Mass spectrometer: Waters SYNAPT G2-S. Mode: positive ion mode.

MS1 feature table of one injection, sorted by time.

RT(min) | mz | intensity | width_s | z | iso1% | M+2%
1.86 | 357.211 | 2.7e3 | 17 | - | - | -
1.86 | 234.076 | 2.5e3 | 47 | - | - | -
1.94 | 145.063 | 2.7e3 | 30 | - | - | -
1.94 | 251.102 | 2.7e3 | 35 | - | - | -
1.94 | 276.123 | 2.2e3 | 43 | - | - | -
2.01 | 257.098 | 2.5e3 | 21 | - | - | -
2.01 | 453.099 | 2.3e3 | 21 | - | - | -
2.01 | 252.123 | 2.2e3 | 51 | - | - | -
2.01 | 253.068 | 2.0e3 | 35 | - | - | -
2.07 | 173.129 | 2.1e3 | 33 | - | - | -
2.07 | 274.091 | 1.8e3 | 38 | - | - | -
2.15 | 105.070 | 2.3e3 | 72 | - | - | -
2.21 | 167.107 | 1.6e3 | 67 | - | - | -
2.36 | 443.151 | 1.9e3 | 30 | - | - | -
2.44 | 429.172 | 2.3e3 | 101 | - | - | -
2.44 | 244.098 | 1.8e3 | 33 | - | - | -
2.44 | 233.080 | 1.6e3 | 26 | - | - | -
2.44 | 107.086 | 1.3e3 | 71 | - | - | -
2.50 | 251.090 | 2.3e3 | 55 | - | - | -
2.50 | 453.208 | 2.1e3 | 64 | - | - | -
2.50 | 453.172 | 1.8e3 | 21 | - | - | -
2.50 | 207.138 | 1.6e3 | 24 | - | - | -
2.56 | 355.098 | 2.6e3 | 42 | - | - | -
2.56 | 261.072 | 2.6e3 | 16 | - | - | -
2.56 | 203.070 | 1.8e3 | 37 | - | - | -
2.64 | 399.163 | 2.4e3 | 26 | - | - | -
2.64 | 411.125 | 2.3e3 | 17 | - | - | -
2.64 | 471.183 | 2.2e3 | 17 | - | - | -
2.64 | 195.100 | 1.9e3 | 29 | - | - | -
2.64 | 219.137 | 1.6e3 | 43 | - | - | -
2.70 | 137.096 | 2.0e3 | 42 | - | - | -
2.70 | 173.131 | 2.0e3 | 55 | - | - | -
2.70 | 421.145 | 1.9e3 | 21 | - | - | -
2.79 | 279.094 | 2.0e3 | 21 | - | - | -
2.79 | 193.086 | 1.8e3 | 72 | - | - | -
2.79 | 301.074 | 1.4e3 | 119 | - | - | -
2.79 | 445.166 | 1.1e3 | 21 | - | - | -
2.85 | 128.062 | 1.2e3 | 50 | - | - | -
2.93 | 337.162 | 2.0e3 | 59 | - | - | -
2.93 | 194.118 | 1.2e3 | 99 | - | - | -
2.99 | 405.115 | 1.7e3 | 58 | - | - | -
2.99 | 217.085 | 1.5e3 | 41 | - | - | -
2.99 | 151.112 | 1.1e3 | 38 | - | - | -
2.99 | 109.102 | 7.5e2 | 26 | - | - | -
3.05 | 253.142 | 2.6e3 | 53 | - | - | -
3.05 | 145.029 | 2.3e3 | 29 | - | - | -
3.05 | 309.081 | 1.0e3 | 21 | - | - | -
3.13 | 265.143 | 1.8e3 | 26 | - | - | -
3.13 | 348.145 | 1.3e3 | 26 | - | - | -
3.13 | 332.151 | 9.8e2 | 34 | - | - | -
3.13 | 261.110 | 8.9e2 | 34 | - | - | -
3.19 | 428.157 | 1.0e3 | 24 | - | - | -
3.27 | 146.060 | 2.5e3 | 13 | - | - | -
3.27 | 211.131 | 2.1e3 | 29 | - | - | -
3.27 | 203.106 | 1.5e3 | 46 | - | - | -
3.27 | 421.109 | 1.4e3 | 96 | - | - | -
3.27 | 279.157 | 6.9e2 | 122 | - | - | -
3.33 | 371.167 | 2.4e3 | 26 | - | - | -
3.33 | 136.931 | 9.6e2 | 152 | - | - | -
3.33 | 229.141 | 9.1e2 | 21 | - | - | -
3.42 | 178.086 | 1.9e3 | 36 | - | - | -
3.42 | 829.036 | 1.1e3 | 34 | - | - | -
3.42 | 355.172 | 7.2e2 | 54 | - | - | -
3.42 | 465.174 | 7.1e2 | 25 | - | - | -
3.48 | 239.125 | 2.1e3 | 17 | - | - | -
3.48 | 411.198 | 2.0e3 | 17 | - | - | -
3.48 | 125.096 | 1.9e3 | 41 | - | - | -
3.48 | 690.862 | 1.8e3 | 21 | 3 | 122 | -
3.48 | 828.838 | 1.4e3 | 25 | - | - | -
3.48 | 829.239 | 1.2e3 | 42 | - | - | -
3.48 | 109.101 | 1.1e3 | 29 | - | - | -
3.48 | 145.065 | 6.4e2 | 70 | - | - | -
3.48 | 414.268 | 5.8e2 | 24 | - | - | -
3.54 | 443.152 | 2.2e3 | 29 | - | - | -
3.54 | 163.112 | 1.7e3 | 53 | - | - | -
3.54 | 309.167 | 9.4e2 | 44 | - | - | -
3.62 | 394.196 | 2.5e3 | 24 | - | - | -
3.62 | 289.104 | 1.4e3 | 103 | - | - | -
3.68 | 690.693 | 1.0e3 | 25 | - | - | -
3.68 | 803.893 | 9.7e2 | 22 | - | - | -
3.68 | 179.107 | 6.4e2 | 29 | - | - | -
3.76 | 195.137 | 1.3e3 | 37 | - | - | -
3.76 | 279.120 | 1.1e3 | 80 | - | - | -
3.76 | 170.095 | 1.0e3 | 70 | - | - | -
3.76 | 173.079 | 7.7e2 | 74 | - | - | -
3.76 | 171.149 | 6.8e2 | 130 | - | - | -
3.76 | 690.345 | 5.6e2 | 29 | - | - | -
3.82 | 273.110 | 1.5e3 | 25 | - | - | -
3.82 | 794.430 | 8.3e2 | 44 | - | - | -
3.82 | 530.290 | 7.8e2 | 41 | - | - | -
3.82 | 187.111 | 7.4e2 | 102 | - | - | -
3.90 | 159.117 | 2.3e3 | 24 | - | - | -
3.90 | 704.696 | 2.0e3 | 16 | - | - | -
3.90 | 237.147 | 5.9e2 | 44 | - | - | -
3.96 | 169.086 | 2.4e3 | 37 | - | - | -
3.96 | 326.196 | 2.3e3 | 24 | - | - | -
3.96 | 201.956 | 9.5e2 | 140 | - | - | -
3.96 | 277.105 | 9.0e2 | 34 | - | - | -
3.96 | 107.049 | 8.6e2 | 36 | - | - | -
4.02 | 250.899 | 6.8e2 | 34 | - | - | -
4.10 | 531.142 | 2.4e3 | 25 | - | - | -
4.10 | 523.252 | 1.6e3 | 37 | - | - | -
4.10 | 231.101 | 1.4e3 | 41 | - | - | -
4.10 | 279.090 | 1.0e3 | 29 | - | - | -
4.10 | 425.179 | 7.9e2 | 41 | - | - | -
4.16 | 133.065 | 2.4e3 | 17 | - | - | -
4.16 | 221.115 | 2.3e3 | 20 | - | - | -
4.16 | 182.058 | 2.1e3 | 36 | - | - | -
4.16 | 395.132 | 8.9e2 | 17 | - | - | -
4.16 | 207.138 | 7.1e2 | 41 | - | - | -
4.16 | 465.135 | 6.2e2 | 37 | - | - | -
4.24 | 151.112 | 1.0e3 | 71 | - | - | -
4.24 | 820.409 | 4.9e2 | 41 | - | - | -
4.30 | 172.977 | 2.5e3 | 45 | - | - | -
4.30 | 219.138 | 9.5e2 | 78 | - | - | -
4.30 | 109.102 | 7.3e2 | 40 | - | - | -
4.30 | 578.129 | 7.1e2 | 29 | - | - | -
4.30 | 143.086 | 6.1e2 | 37 | - | - | -
4.30 | 321.166 | 6.0e2 | 41 | - | - | -
4.30 | 171.116 | 5.3e2 | 45 | - | - | -
4.38 | 259.094 | 1.9e3 | 24 | - | - | -
4.38 | 177.127 | 1.9e3 | 29 | - | - | -
4.38 | 219.102 | 1.7e3 | 70 | - | - | -
4.38 | 339.177 | 8.1e2 | 54 | - | - | -
4.44 | 551.275 | 1.7e3 | 20 | - | - | -
4.44 | 523.269 | 1.5e3 | 25 | - | - | -
4.44 | 325.055 | 4.5e2 | 37 | - | - | -
4.44 | 214.918 | 4.3e2 | 65 | - | - | -
4.49 | 157.101 | 2.0e3 | 24 | - | - | -
4.49 | 301.161 | 1.9e3 | 20 | - | - | -
4.49 | 303.074 | 1.6e3 | 17 | - | - | -
4.49 | 243.061 | 1.4e3 | 25 | - | - | -
4.49 | 577.926 | 1.1e3 | 15 | - | - | -
4.49 | 189.127 | 7.9e2 | 57 | - | - | -
4.58 | 140.069 | 1.9e3 | 160 | - | - | -
4.58 | 519.220 | 1.1e3 | 37 | - | - | -
4.58 | 114.971 | 7.9e2 | 101 | - | - | -
4.58 | 356.242 | 7.1e2 | 32 | - | - | -
4.58 | 529.957 | 6.1e2 | 49 | - | - | -
4.58 | 263.089 | 5.6e2 | 32 | - | - | -
4.58 | 689.108 | 4.1e2 | 45 | - | - | -
4.63 | 297.167 | 2.6e3 | 17 | - | - | -
4.63 | 159.957 | 9.7e2 | 135 | - | - | -
4.63 | 453.208 | 9.3e2 | 40 | - | - | -
4.63 | 217.122 | 8.5e2 | 57 | - | - | -
4.63 | 675.298 | 5.6e2 | 33 | - | - | -
4.63 | 117.960 | 4.9e2 | 60 | - | - | -
4.63 | 101.940 | 3.6e2 | 60 | - | - | -
4.71 | 545.284 | 2.4e3 | 28 | 2 | 51 | -
4.71 | 303.195 | 2.0e3 | 17 | - | - | -
4.71 | 273.111 | 2.0e3 | 54 | - | - | -
4.71 | 802.801 | 1.9e3 | 17 | - | - | -
4.71 | 147.081 | 1.6e3 | 17 | - | - | -
4.71 | 803.002 | 1.4e3 | 21 | - | - | -
4.71 | 279.093 | 1.2e3 | 102 | - | - | -
4.71 | 578.327 | 9.8e2 | 25 | - | - | -
4.71 | 698.102 | 3.8e2 | 20 | - | - | -
4.77 | 229.087 | 2.6e3 | 20 | - | - | -
4.77 | 281.172 | 1.5e3 | 32 | - | - | -
4.77 | 669.002 | 8.9e2 | 17 | - | - | -
4.77 | 217.103 | 4.1e2 | 40 | - | - | -
4.85 | 245.894 | 1.5e3 | 99 | - | - | -
4.85 | 208.944 | 1.5e3 | 74 | - | - | -
4.85 | 126.972 | 1.3e3 | 152 | - | - | -
4.85 | 130.967 | 1.3e3 | 90 | - | - | -
4.85 | 646.620 | 1.1e3 | 28 | - | - | -
4.85 | 209.939 | 1.1e3 | 114 | - | - | -
4.85 | 291.157 | 8.9e2 | 40 | - | - | -
4.85 | 471.182 | 7.5e2 | 61 | - | - | -
4.85 | 517.698 | 7.4e2 | 20 | - | - | -
4.85 | 131.951 | 6.6e2 | 65 | - | - | -
4.91 | 203.106 | 2.7e3 | 20 | - | - | -
4.91 | 193.050 | 2.6e3 | 12 | - | - | -
4.91 | 167.917 | 1.5e3 | 99 | - | - | -
4.91 | 192.948 | 1.0e3 | 130 | - | - | -
4.91 | 144.992 | 9.8e2 | 135 | - | - | -
4.97 | 151.076 | 2.3e3 | 24 | - | - | -
4.97 | 151.922 | 1.4e3 | 128 | - | - | -
4.97 | 181.933 | 8.8e2 | 135 | - | - | -
4.97 | 646.365 | 7.7e2 | 20 | - | - | -
4.97 | 102.014 | 3.4e2 | 37 | - | - | -
5.05 | 219.102 | 2.3e3 | 20 | - | - | -
5.05 | 191.107 | 2.0e3 | 17 | - | - | -
5.05 | 271.205 | 2.0e3 | 28 | - | - | -
5.05 | 149.096 | 1.6e3 | 17 | - | - | -
5.05 | 218.928 | 1.5e3 | 82 | - | - | -
5.05 | 370.222 | 1.4e3 | 33 | - | - | -
5.05 | 317.212 | 1.0e3 | 37 | - | - | -
5.05 | 173.096 | 9.9e2 | 28 | - | - | -
5.05 | 517.498 | 7.9e2 | 28 | - | - | -
5.05 | 223.907 | 5.3e2 | 60 | - | - | -
5.05 | 203.070 | 5.0e2 | 20 | - | - | -
5.05 | 135.993 | 3.7e2 | 48 | - | - | -
5.11 | 316.211 | 1.0e3 | 28 | - | - | -
5.11 | 210.034 | 8.2e2 | 35 | - | - | -
5.11 | 192.922 | 7.3e2 | 81 | - | - | -
5.11 | 237.934 | 5.9e2 | 60 | - | - | -
5.19 | 115.965 | 1.5e3 | 173 | - | - | -
5.19 | 191.940 | 1.4e3 | 123 | - | - | -
5.19 | 589.311 | 1.4e3 | 17 | - | - | -
